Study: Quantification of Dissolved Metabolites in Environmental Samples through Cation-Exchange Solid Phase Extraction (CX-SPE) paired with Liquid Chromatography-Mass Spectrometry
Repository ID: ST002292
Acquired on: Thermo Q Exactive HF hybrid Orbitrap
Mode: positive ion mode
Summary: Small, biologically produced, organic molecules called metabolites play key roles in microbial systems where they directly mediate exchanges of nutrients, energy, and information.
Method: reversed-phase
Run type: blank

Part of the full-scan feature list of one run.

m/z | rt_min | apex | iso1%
541.084 | 0.73 | 1.3e5 | -
151.112 | 0.73 | 1.2e5 | -
125.096 | 0.73 | 1.2e5 | -
153.027 | 0.73 | 9.0e4 | -
171.113 | 0.73 | 2.8e5 | -
142.939 | 0.73 | 2.3e5 | -
119.045 | 0.73 | 2.3e5 | -
371.187 | 0.73 | 2.2e5 | -
97.076 | 0.73 | 2.1e5 | -
456.106 | 0.73 | 1.8e5 | -
168.025 | 0.73 | 1.6e5 | -
139.112 | 0.73 | 1.3e5 | -
104.107 | 0.73 | 1.3e5 | -
196.060 | 0.73 | 1.2e5 | -
225.196 | 0.73 | 1.1e5 | -
214.906 | 0.73 | 9.9e4 | -
159.076 | 0.73 | 9.8e4 | -
95.024 | 0.73 | 9.3e4 | -
119.086 | 0.73 | 9.0e4 | -
382.898 | 0.73 | 8.9e4 | -
270.922 | 0.73 | 7.6e4 | -
133.052 | 0.73 | 7.5e4 | -
121.065 | 0.73 | 6.2e4 | -
179.012 | 0.73 | 6.2e4 | -
200.146 | 0.73 | 6.0e4 | -
202.014 | 0.74 | 4.2e5 | -
119.992 | 0.74 | 3.4e5 | -
132.066 | 0.74 | 3.0e5 | -
217.572 | 0.74 | 2.7e5 | -
163.133 | 0.74 | 2.1e5 | -
180.380 | 0.74 | 2.0e5 | -
391.284 | 0.74 | 2.0e5 | -
98.985 | 0.74 | 1.9e5 | -
207.985 | 0.74 | 1.9e5 | -
181.646 | 0.74 | 1.8e5 | -
125.032 | 0.74 | 1.6e5 | -
166.107 | 0.74 | 1.5e5 | -
143.107 | 0.74 | 1.5e5 | -
337.153 | 0.74 | 1.4e5 | -
202.107 | 0.74 | 1.0e5 | -
439.116 | 0.74 | 1.0e5 | -
99.092 | 0.74 | 9.9e4 | -
176.960 | 0.74 | 8.3e4 | -
124.038 | 0.74 | 6.9e4 | -
155.154 | 0.74 | 6.2e4 | -
127.112 | 0.74 | 5.9e4 | -
155.992 | 0.74 | 5.9e4 | -
199.975 | 0.74 | 4.2e5 | -
210.074 | 0.74 | 2.4e5 | -
180.883 | 0.74 | 2.2e5 | -
111.081 | 0.74 | 1.8e5 | -
256.080 | 0.74 | 1.7e5 | -
137.971 | 0.74 | 1.7e5 | -
128.057 | 0.74 | 1.6e5 | -
356.059 | 0.74 | 1.5e5 | -
144.138 | 0.74 | 1.4e5 | -
104.968 | 0.74 | 1.1e5 | -
232.027 | 0.74 | 1.1e5 | -
159.063 | 0.74 | 1.0e5 | -
235.169 | 0.74 | 8.7e4 | -
330.951 | 0.74 | 8.6e4 | -
133.065 | 0.74 | 8.4e4 | -
144.066 | 0.74 | 6.8e4 | -
297.921 | 0.74 | 6.6e4 | -
125.082 | 0.74 | 5.9e4 | -
95.019 | 0.75 | 3.4e5 | -
215.087 | 0.75 | 3.3e5 | -
178.998 | 0.75 | 1.7e5 | -
222.509 | 0.75 | 1.6e5 | -
163.001 | 0.75 | 1.2e5 | -
132.077 | 0.75 | 1.2e5 | -
159.055 | 0.75 | 9.1e4 | -
221.154 | 0.75 | 8.3e4 | -
170.092 | 0.75 | 8.2e4 | -
157.061 | 0.75 | 8.1e4 | -
253.970 | 0.75 | 7.5e4 | -
180.784 | 0.75 | 7.5e4 | -
193.131 | 0.75 | 6.7e4 | -
170.081 | 0.75 | 6.6e4 | -
167.107 | 0.75 | 6.2e4 | -
157.086 | 0.75 | 6.1e4 | -
206.102 | 0.75 | 6.0e4 | -
100.937 | 0.75 | 3.0e5 | -
134.118 | 0.75 | 1.2e5 | -
169.122 | 0.75 | 1.0e5 | -
204.033 | 0.75 | 8.9e4 | -
155.992 | 0.75 | 8.6e4 | -
201.976 | 0.75 | 8.0e4 | -
135.080 | 0.75 | 7.8e4 | -
199.054 | 0.75 | 6.8e4 | -
151.075 | 0.75 | 6.5e4 | -
187.006 | 0.75 | 6.1e4 | -
119.992 | 0.76 | 4.3e5 | -
127.050 | 0.76 | 2.0e5 | -
309.106 | 0.76 | 1.9e5 | -
176.092 | 0.76 | 1.4e5 | -
147.076 | 0.76 | 1.2e5 | -
123.117 | 0.76 | 1.1e5 | -
189.087 | 0.76 | 9.8e4 | -
153.127 | 0.76 | 8.6e4 | -
163.075 | 0.76 | 6.7e4 | -
162.112 | 0.76 | 3.6e5 | -
131.082 | 0.76 | 3.6e5 | -
129.066 | 0.76 | 3.5e5 | -
165.988 | 0.76 | 2.9e5 | -
119.961 | 0.76 | 2.2e5 | -
230.085 | 0.76 | 1.4e5 | -
150.964 | 0.76 | 1.3e5 | -
223.014 | 0.76 | 1.0e5 | -
163.039 | 0.76 | 9.5e4 | -
134.045 | 0.76 | 9.1e4 | -
106.948 | 0.76 | 8.0e4 | -
175.108 | 0.76 | 7.0e4 | -
190.107 | 0.76 | 6.8e4 | -
163.001 | 0.77 | 1.4e5 | -
127.076 | 0.77 | 1.3e5 | -
115.948 | 0.77 | 1.2e5 | -
186.018 | 0.77 | 9.7e4 | -
201.990 | 0.77 | 9.5e4 | -
179.064 | 0.77 | 9.4e4 | -
94.046 | 0.77 | 8.9e4 | -
97.515 | 0.77 | 8.4e4 | -
157.122 | 0.77 | 8.0e4 | -
117.960 | 0.77 | 7.8e4 | -
217.082 | 0.77 | 7.1e4 | -
154.086 | 0.77 | 6.4e4 | -
214.254 | 0.77 | 5.8e4 | -
176.013 | 0.77 | 2.6e5 | -
147.031 | 0.77 | 2.4e5 | -
110.522 | 0.77 | 2.3e5 | -
99.513 | 0.77 | 2.1e5 | -
210.019 | 0.77 | 1.8e5 | -
142.034 | 0.77 | 1.3e5 | -
195.088 | 0.77 | 1.3e5 | -
274.038 | 0.77 | 1.0e5 | -
90.916 | 0.77 | 8.2e4 | -
178.991 | 0.77 | 6.2e4 | -
187.108 | 0.77 | 6.0e4 | -
111.021 | 0.78 | 3.5e5 | -
158.000 | 0.78 | 2.7e5 | 20
339.069 | 0.78 | 2.5e5 | -
218.967 | 0.78 | 2.4e5 | -
168.016 | 0.78 | 2.2e5 | -
122.547 | 0.78 | 2.2e5 | -
198.001 | 0.78 | 2.2e5 | -
208.039 | 0.78 | 2.1e5 | -
196.048 | 0.78 | 2.0e5 | -
219.029 | 0.78 | 1.6e5 | -
135.044 | 0.78 | 1.5e5 | -
115.050 | 0.78 | 1.4e5 | -
136.018 | 0.78 | 1.2e5 | -
167.998 | 0.78 | 1.2e5 | -
151.039 | 0.78 | 1.1e5 | -
247.013 | 0.78 | 9.3e4 | -
177.552 | 0.78 | 9.1e4 | -
125.002 | 0.78 | 9.0e4 | -
187.003 | 0.78 | 8.9e4 | -
135.010 | 0.78 | 7.8e4 | -
174.007 | 0.78 | 7.5e4 | -
111.541 | 0.78 | 7.5e4 | -
144.992 | 0.78 | 7.4e4 | -
130.526 | 0.78 | 7.0e4 | -
171.055 | 0.78 | 7.0e4 | -
97.969 | 0.78 | 6.9e4 | -
202.039 | 0.78 | 2.3e5 | -
111.969 | 0.78 | 2.0e5 | -
135.003 | 0.78 | 2.0e5 | -
110.522 | 0.78 | 1.9e5 | -
136.994 | 0.78 | 1.8e5 | -
171.034 | 0.78 | 1.7e5 | -
170.117 | 0.78 | 1.5e5 | -
152.995 | 0.78 | 1.4e5 | -
109.023 | 0.78 | 1.3e5 | -
316.053 | 0.78 | 1.2e5 | -
195.993 | 0.78 | 1.2e5 | -
220.934 | 0.78 | 1.1e5 | -
99.014 | 0.78 | 1.0e5 | -
293.999 | 0.78 | 8.8e4 | -
193.974 | 0.78 | 8.6e4 | -
102.519 | 0.78 | 7.5e4 | -
114.964 | 0.78 | 7.5e4 | -
98.995 | 0.78 | 7.1e4 | -
152.947 | 0.78 | 6.4e4 | -
124.041 | 0.78 | 6.4e4 | -
148.018 | 0.79 | 4.0e5 | -
201.033 | 0.79 | 3.6e5 | -
102.536 | 0.79 | 3.1e5 | -
161.012 | 0.79 | 2.5e5 | -
382.997 | 0.79 | 2.0e5 | -
218.970 | 0.79 | 1.6e5 | -
193.029 | 0.79 | 1.1e5 | -
104.031 | 0.79 | 1.0e5 | -
179.023 | 0.79 | 9.4e4 | -
195.027 | 0.79 | 8.8e4 | -
171.006 | 0.79 | 8.5e4 | -
183.988 | 0.79 | 7.9e4 | -
157.097 | 0.79 | 7.3e4 | -
153.066 | 0.79 | 7.2e4 | -
196.013 | 0.79 | 5.9e4 | -
100.040 | 0.79 | 2.0e5 | -
105.021 | 0.79 | 1.4e5 | -
171.076 | 0.79 | 9.0e4 | -
416.216 | 0.79 | 5.8e4 | -
152.071 | 0.80 | 3.4e5 | -
174.953 | 0.80 | 1.0e5 | -
336.032 | 0.80 | 9.5e4 | -
310.978 | 0.80 | 8.4e4 | -
549.036 | 0.80 | 8.2e4 | -
125.038 | 0.80 | 7.1e4 | -
118.050 | 0.80 | 6.9e4 | -
458.990 | 0.80 | 6.5e4 | -
313.016 | 0.80 | 6.3e4 | -
146.081 | 0.80 | 4.0e5 | -
171.993 | 0.80 | 3.6e5 | -
397.019 | 0.80 | 3.5e5 | 18
95.061 | 0.80 | 3.3e5 | -
99.532 | 0.80 | 2.3e5 | -
137.988 | 0.80 | 1.3e5 | -
140.032 | 0.80 | 1.3e5 | -
340.155 | 0.80 | 9.1e4 | -
218.984 | 0.80 | 8.9e4 | -
194.975 | 0.80 | 8.7e4 | -
156.966 | 0.80 | 8.3e4 | -
102.531 | 0.80 | 5.9e4 | -
224.504 | 0.81 | 3.1e5 | -
245.018 | 0.81 | 1.8e5 | -
166.086 | 0.81 | 1.8e5 | -
727.086 | 0.81 | 1.6e5 | -
409.013 | 0.81 | 1.4e5 | -
229.043 | 0.81 | 1.3e5 | -
391.003 | 0.81 | 1.1e5 | -
442.952 | 0.81 | 1.0e5 | -
291.989 | 0.81 | 1.0e5 | -
391.011 | 0.81 | 9.5e4 | -
406.975 | 0.81 | 8.9e4 | -
138.995 | 0.81 | 8.5e4 | -
168.565 | 0.81 | 8.2e4 | -
374.040 | 0.81 | 7.9e4 | -
100.510 | 0.81 | 7.6e4 | -
218.529 | 0.81 | 7.5e4 | -
164.067 | 0.81 | 7.4e4 | -
478.035 | 0.81 | 7.2e4 | -
125.082 | 0.81 | 6.3e4 | -
176.001 | 0.81 | 3.9e5 | -
130.967 | 0.81 | 2.5e5 | -
302.546 | 0.81 | 1.5e5 | -
169.977 | 0.81 | 1.5e5 | -
372.029 | 0.81 | 1.5e5 | -
323.059 | 0.81 | 1.4e5 | -
140.071 | 0.81 | 1.3e5 | -
234.031 | 0.81 | 1.2e5 | -
257.545 | 0.81 | 9.8e4 | -
97.029 | 0.81 | 9.7e4 | -
236.533 | 0.81 | 8.4e4 | -
273.979 | 0.81 | 8.2e4 | -
197.983 | 0.81 | 7.8e4 | -
185.023 | 0.82 | 1.9e5 | -
184.540 | 0.82 | 1.7e5 | -
214.015 | 0.82 | 1.6e5 | -
437.008 | 0.82 | 1.5e5 | -
139.982 | 0.82 | 1.4e5 | -
103.087 | 0.82 | 1.4e5 | -
136.062 | 0.82 | 1.3e5 | -
276.971 | 0.82 | 1.2e5 | -
743.050 | 0.82 | 1.2e5 | -
205.010 | 0.82 | 1.1e5 | -
217.534 | 0.82 | 9.6e4 | -
473.005 | 0.82 | 8.2e4 | -
99.014 | 0.82 | 7.4e4 | -
149.060 | 0.82 | 5.8e4 | -
216.094 | 0.83 | 3.8e5 | -
155.054 | 0.83 | 2.5e5 | -
114.972 | 0.83 | 1.5e5 | -
153.055 | 0.83 | 1.2e5 | -
111.985 | 0.83 | 8.6e4 | -
415.030 | 0.83 | 7.2e4 | -
317.997 | 0.83 | 6.9e4 | -
174.149 | 0.83 | 6.0e4 | -
195.968 | 0.83 | 5.8e4 | -
148.977 | 0.83 | 2.9e5 | -
451.973 | 0.83 | 6.9e4 | -
152.118 | 0.83 | 6.7e4 | -
131.075 | 0.83 | 6.2e4 | -
148.522 | 0.83 | 5.8e4 | -
140.082 | 0.84 | 7.8e4 | -
176.972 | 0.84 | 2.9e5 | -
110.522 | 0.84 | 1.6e5 | -
202.017 | 0.84 | 1.5e5 | -
185.559 | 0.84 | 8.8e4 | -
172.977 | 0.84 | 7.6e4 | -
322.017 | 0.84 | 6.9e4 | -
173.092 | 0.85 | 1.2e5 | -
192.159 | 0.85 | 8.1e4 | -
183.988 | 0.85 | 7.4e4 | -
155.994 | 0.85 | 7.1e4 | -
189.060 | 0.85 | 7.0e4 | -
153.033 | 0.85 | 6.2e4 | -
128.951 | 0.85 | 4.0e5 | -
173.030 | 0.85 | 2.5e5 | -
218.975 | 0.85 | 1.2e5 | -
354.033 | 0.85 | 8.0e4 | -
227.983 | 0.85 | 7.9e4 | -
94.046 | 0.85 | 6.8e4 | -
184.170 | 0.85 | 6.7e4 | -
223.097 | 0.86 | 1.3e5 | -
255.944 | 0.86 | 9.2e4 | -
146.961 | 0.86 | 6.1e4 | -
186.956 | 0.87 | 3.3e5 | -
191.023 | 0.87 | 1.4e5 | -
107.071 | 0.87 | 1.2e5 | -
116.972 | 0.87 | 7.9e4 | -
173.059 | 0.87 | 7.3e4 | -
99.014 | 0.87 | 7.1e4 | -
236.985 | 0.87 | 5.8e4 | -
124.097 | 0.88 | 1.2e5 | -
213.925 | 0.88 | 1.1e5 | -
214.253 | 0.88 | 7.4e4 | -
195.959 | 0.88 | 6.3e4 | -
159.011 | 0.88 | 1.1e5 | -
146.118 | 0.88 | 7.7e4 | -
298.042 | 0.88 | 7.3e4 | -
210.058 | 0.89 | 2.6e5 | -
295.006 | 0.89 | 2.0e5 | -
180.087 | 0.89 | 1.7e5 | -
200.972 | 0.89 | 1.4e5 | -
271.990 | 0.89 | 1.0e5 | -
218.970 | 0.89 | 9.4e4 | -
310.979 | 0.89 | 8.3e4 | -
290.001 | 0.89 | 7.7e4 | -
231.995 | 0.89 | 7.5e4 | -
146.092 | 0.89 | 3.6e5 | -
90.948 | 0.89 | 2.1e5 | -
228.105 | 0.89 | 1.2e5 | -
255.043 | 0.89 | 1.1e5 | -
97.008 | 0.89 | 8.5e4 | -
183.989 | 0.89 | 6.8e4 | -
313.017 | 0.89 | 6.5e4 | -
214.906 | 0.89 | 6.5e4 | -
97.084 | 0.90 | 3.1e5 | -
126.092 | 0.90 | 1.8e5 | -
143.118 | 0.90 | 1.7e5 | -
329.153 | 0.90 | 1.2e5 | -
189.073 | 0.90 | 9.2e4 | -
376.031 | 0.90 | 8.1e4 | -
237.000 | 0.90 | 6.6e4 | -
248.051 | 0.90 | 6.4e4 | -
170.081 | 0.90 | 3.1e5 | -
104.107 | 0.90 | 2.5e5 | -
127.050 | 0.90 | 2.3e5 | -
156.102 | 0.90 | 2.0e5 | -
367.071 | 0.90 | 2.0e5 | -
99.056 | 0.90 | 1.9e5 | -
104.071 | 0.90 | 1.7e5 | -
274.038 | 0.90 | 1.6e5 | -
142.123 | 0.90 | 1.6e5 | -
114.085 | 0.90 | 1.6e5 | -
174.076 | 0.90 | 1.4e5 | -
187.108 | 0.90 | 1.3e5 | -
157.097 | 0.90 | 1.3e5 | -
106.065 | 0.90 | 1.2e5 | -
184.133 | 0.90 | 1.0e5 | -
216.033 | 0.91 | 4.4e5 | -
110.526 | 0.91 | 4.3e5 | -
172.097 | 0.91 | 4.2e5 | -
173.100 | 0.91 | 3.2e5 | -
97.042 | 0.91 | 2.8e5 | -
211.108 | 0.91 | 2.8e5 | -
180.102 | 0.91 | 2.5e5 | -
102.128 | 0.91 | 2.5e5 | -
126.055 | 0.91 | 2.4e5 | -
141.066 | 0.91 | 2.2e5 | -
165.102 | 0.91 | 2.1e5 | -
222.507 | 0.91 | 1.9e5 | -
199.108 | 0.91 | 1.9e5 | -
222.984 | 0.91 | 1.6e5 | -
109.076 | 0.91 | 1.4e5 | -
151.087 | 0.91 | 1.3e5 | -
162.076 | 0.91 | 1.3e5 | -
175.050 | 0.91 | 1.3e5 | -
159.113 | 0.91 | 1.3e5 | -
196.061 | 0.91 | 1.2e5 | -
198.113 | 0.91 | 1.1e5 | -
168.066 | 0.91 | 1.1e5 | -
118.027 | 0.91 | 1.1e5 | -
213.123 | 0.91 | 9.2e4 | -
263.003 | 0.91 | 9.0e4 | -
182.118 | 0.91 | 8.7e4 | -
101.520 | 0.91 | 8.4e4 | -
185.129 | 0.91 | 7.1e4 | -
115.087 | 0.91 | 7.1e4 | -
194.081 | 0.91 | 6.9e4 | -
233.112 | 0.91 | 5.8e4 | -
220.043 | 0.91 | 3.7e5 | -
105.049 | 0.91 | 3.6e5 | -
122.060 | 0.91 | 3.2e5 | -
340.028 | 0.91 | 3.2e5 | -
245.981 | 0.91 | 3.2e5 | -
197.027 | 0.91 | 2.8e5 | -
112.076 | 0.91 | 2.6e5 | -
380.026 | 0.91 | 2.5e5 | -
